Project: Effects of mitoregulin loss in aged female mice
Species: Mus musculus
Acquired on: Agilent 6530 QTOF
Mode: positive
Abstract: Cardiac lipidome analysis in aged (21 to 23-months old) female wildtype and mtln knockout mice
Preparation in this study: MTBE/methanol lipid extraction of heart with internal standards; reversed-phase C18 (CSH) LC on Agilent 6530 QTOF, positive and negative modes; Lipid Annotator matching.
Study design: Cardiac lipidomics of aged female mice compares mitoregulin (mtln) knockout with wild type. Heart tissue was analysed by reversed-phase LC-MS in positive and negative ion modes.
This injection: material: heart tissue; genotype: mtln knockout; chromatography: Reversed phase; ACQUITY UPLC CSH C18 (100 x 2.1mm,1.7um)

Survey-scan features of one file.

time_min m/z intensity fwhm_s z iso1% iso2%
0.94 294.130 2.9e3 6 - - -
0.94 364.225 2.7e3 10 - - -
0.94 465.306 2.4e3 9 - - -
0.94 484.825 2.2e3 9 - - -
0.94 785.480 1.8e3 6 - - -
0.96 171.148 1.3e4 8 - - -
0.96 625.441 7.4e3 11 - - -
0.96 444.252 3.4e3 6 - - -
0.96 406.293 3.1e3 23 - - -
0.96 393.246 2.9e3 22 - - -
0.96 423.260 2.8e3 10 - - -
0.96 470.325 2.4e3 19 - - -
0.96 582.382 1.9e3 6 - - -
0.96 685.460 1.7e3 4 - - -
0.97 321.223 1.5e4 10 2 43 -
0.97 214.179 4.7e3 9 - - -
0.97 235.170 4.5e3 13 - - -
0.97 539.386 4.4e3 14 2 69 -
0.97 374.222 3.9e3 9 - - -
0.97 345.230 3.7e3 8 - - -
0.97 577.372 3.6e3 13 - - -
0.97 658.399 2.3e3 23 - - -
0.97 313.226 2.2e3 8 - - -
0.97 755.433 2.1e3 14 - - -
0.97 492.801 2.1e3 19 - - -
0.97 299.707 1.9e3 4 - - -
0.98 502.303 5.9e3 10 - - -
0.98 1040.626 5.3e3 10 1 65 -
0.98 517.356 5.0e3 11 2 70 -
0.98 299.209 4.1e3 8 - - -
0.98 329.206 3.6e3 17 - - -
0.98 626.435 3.3e3 16 - - -
0.98 508.662 3.0e3 16 - - -
0.98 798.526 2.9e3 33 - - -
0.98 597.408 2.8e3 11 - - -
0.98 881.551 2.3e3 7 - - -
0.98 414.274 2.2e3 5 - - -
0.98 274.189 2.2e3 6 - - -
0.98 189.052 2.2e3 5 - - -
0.98 236.162 2.0e3 6 - - -
0.99 429.237 1.7e4 10 2 45 -
0.99 520.818 1.6e4 11 2 65 -
0.99 585.835 6.8e3 14 2 71 -
0.99 492.290 4.2e3 4 - - -
0.99 373.221 3.7e3 9 - - -
0.99 895.421 2.9e3 6 - - -
0.99 501.258 2.0e3 5 - - -
1.00 857.465 2.1e4 10 1 46 15
1.00 437.269 1.8e4 11 3 67 -
1.00 751.378 1.2e4 6 1 39 19
1.00 657.397 5.7e3 20 - - -
1.00 451.945 2.8e3 17 - - -
1.00 1310.789 2.7e3 9 - - -
1.00 606.896 2.6e3 21 - - -
1.00 252.082 2.2e3 9 - - -
1.00 419.274 1.7e3 8 - - -
1.02 1026.610 2.0e4 11 1 60 20
1.02 235.089 6.9e3 10 - - -
1.02 735.404 6.6e3 7 1 42 -
1.02 677.413 5.5e3 15 2 80 -
1.02 814.545 2.7e3 8 - - -
1.02 284.176 2.7e3 9 - - -
1.02 592.840 2.4e3 17 - - -
1.02 384.276 2.3e3 5 - - -
1.02 800.521 2.2e3 11 - - -
1.02 752.506 2.1e3 23 - - -
1.02 451.263 2.0e3 7 - - -
1.02 166.047 1.7e3 4 - - -
1.03 266.158 2.4e4 6 - - -
1.03 605.391 2.3e4 21 2 71 -
1.03 796.532 1.9e4 23 - - -
1.03 164.040 1.7e4 9 - - -
1.03 229.194 1.3e4 9 - - -
1.03 328.211 5.9e3 23 - - -
1.03 256.186 4.1e3 14 - - -
1.03 292.444 3.5e3 11 - - -
1.03 422.594 3.4e3 12 3 65 -
1.03 1209.770 2.6e3 18 1 72 -
1.03 375.584 2.3e3 8 - - -
1.03 252.084 2.3e3 8 - - -
1.03 358.721 2.2e3 8 - - -
1.03 123.114 2.2e3 4 - - -
1.03 503.161 1.9e3 9 - - -
1.04 267.156 5.7e3 10 - - -
1.04 212.163 5.0e3 17 - - -
1.04 400.264 3.2e3 25 - - -
1.04 404.600 3.2e3 19 - - -
1.04 390.592 2.9e3 9 - - -
1.04 452.268 2.9e3 4 - - -
1.04 256.092 1.8e3 11 - - -
1.04 547.885 1.7e3 9 - - -
1.05 467.348 2.2e4 14 1 31 -
1.05 374.580 2.0e4 10 3 69 -
1.05 390.245 1.5e4 8 - - -
1.05 1121.720 5.4e3 9 1 73 33
1.05 471.073 3.9e3 11 - - -
1.05 193.151 3.4e3 7 - - -
1.05 268.153 2.9e3 4 - - -
1.05 315.298 2.8e3 11 - - -
1.05 634.390 2.3e3 14 - - -
1.05 473.072 2.2e3 8 - - -
1.05 541.667 2.0e3 10 3 106 -
1.05 175.147 2.0e3 6 - - -
1.05 542.341 1.9e3 24 - - -
1.05 449.293 1.7e3 12 - - -
1.05 328.288 1.7e3 6 - - -
1.06 344.211 1.6e4 23 - - -
1.06 292.195 5.5e3 10 - - -
1.06 211.169 3.9e3 10 - - -
1.06 314.210 3.9e3 3 - - -
1.06 415.769 3.9e3 7 - - -
1.06 613.395 3.6e3 11 - - -
1.06 391.232 3.2e3 9 - - -
1.06 528.367 2.0e3 3 - - -
1.06 499.337 1.7e3 4 - - -
1.06 329.313 1.7e3 5 - - -
1.07 253.166 1.5e4 9 2 27 -
1.07 647.367 4.4e3 9 - - -
1.07 582.871 4.3e3 12 - - -
1.07 508.327 3.1e3 21 - - -
1.07 324.194 3.0e3 5 - - -
1.07 274.184 2.5e3 11 - - -
1.07 648.381 2.1e3 11 - - -
1.07 416.769 1.9e3 6 - - -
1.09 645.939 1.3e4 26 2 74 -
1.09 459.298 1.1e4 6 - - -
1.09 230.156 8.4e3 9 2 23 -
1.09 746.981 6.8e3 33 2 86 -
1.09 323.474 3.1e3 14 - - -
1.09 231.154 3.0e3 9 - - -
1.09 649.368 2.1e3 6 - - -
1.09 864.557 2.0e3 4 - - -
1.09 423.318 2.0e3 9 - - -
1.09 762.486 2.0e3 18 - - -
1.10 236.085 9.1e3 8 - - -
1.10 240.192 3.3e3 9 - - -
1.10 370.491 2.7e3 17 - - -
1.11 219.094 1.4e4 9 1 19 -
1.11 376.763 4.8e3 33 - - -
1.11 470.793 4.8e3 19 2 66 -
1.11 297.107 4.0e3 6 - - -
1.11 225.128 3.4e3 10 - - -
1.11 717.959 3.3e3 15 - - -
1.11 377.258 3.0e3 19 - - -
1.11 448.793 2.7e3 28 - - -
1.11 742.420 2.6e3 9 - - -
1.11 455.810 2.1e3 7 - - -
1.11 484.824 1.8e3 5 - - -
1.12 711.406 2.3e4 11 1 40 -
1.12 430.962 1.8e4 15 1 13 -
1.12 493.651 1.6e4 16 3 89 -
1.12 739.973 1.4e4 16 2 88 -
1.12 186.057 7.0e3 16 - - -
1.12 341.088 6.3e3 6 - - -
1.12 689.965 6.0e3 33 - - -
1.12 314.201 4.9e3 9 2 39 -
1.12 534.835 3.7e3 11 2 69 -
1.12 908.619 3.1e3 9 - - -
1.12 761.986 2.2e3 19 - - -
1.13 627.386 1.6e4 37 1 36 -
1.13 334.480 9.8e3 12 2 37 -
1.13 924.614 9.8e3 10 1 64 -
1.13 498.324 8.9e3 15 3 83 -
1.13 460.647 7.7e3 11 3 48 -
1.13 334.731 7.6e3 13 2 22 -
1.13 446.641 7.1e3 28 - - -
1.13 431.631 6.8e3 15 - - -
1.13 454.815 4.9e3 9 2 62 -
1.13 478.976 4.3e3 18 - - -
1.13 981.567 3.9e3 9 1 74 -
1.13 785.478 3.3e3 8 1 49 -
1.13 370.743 2.5e3 15 - - -
1.13 446.975 2.2e3 13 - - -
1.13 353.088 2.0e3 3 - - -
1.13 345.485 2.0e3 5 - - -
1.15 491.289 1.5e4 7 2 81 -
1.15 364.189 1.3e4 5 1 20 33
1.15 540.862 1.1e4 45 2 50 -
1.15 360.576 5.3e3 44 3 81 -
1.15 440.799 4.5e3 7 - - -
1.15 323.723 2.8e3 11 - - -
1.15 616.333 2.8e3 9 - - -
1.15 664.386 2.2e3 5 - - -
1.15 380.890 1.9e3 9 - - -
1.15 940.575 1.8e3 25 - - -
1.15 518.849 1.8e3 4 - - -
1.16 263.122 4.6e3 8 - - -
1.16 448.282 4.3e3 21 - - -
1.16 727.423 3.2e3 23 2 74 -
1.16 718.460 3.0e3 22 - - -
1.16 642.850 2.3e3 9 - - -
1.16 308.877 2.1e3 5 - - -
1.16 546.672 2.0e3 31 - - -
1.16 368.347 1.9e3 9 - - -
1.16 734.428 1.7e3 9 - - -
1.17 570.826 1.9e4 14 2 66 -
1.17 662.407 9.4e3 16 2 72 -
1.17 690.466 5.0e3 30 2 59 -
1.18 537.260 2.3e4 11 1 35 8
1.18 547.285 2.2e4 10 - - -
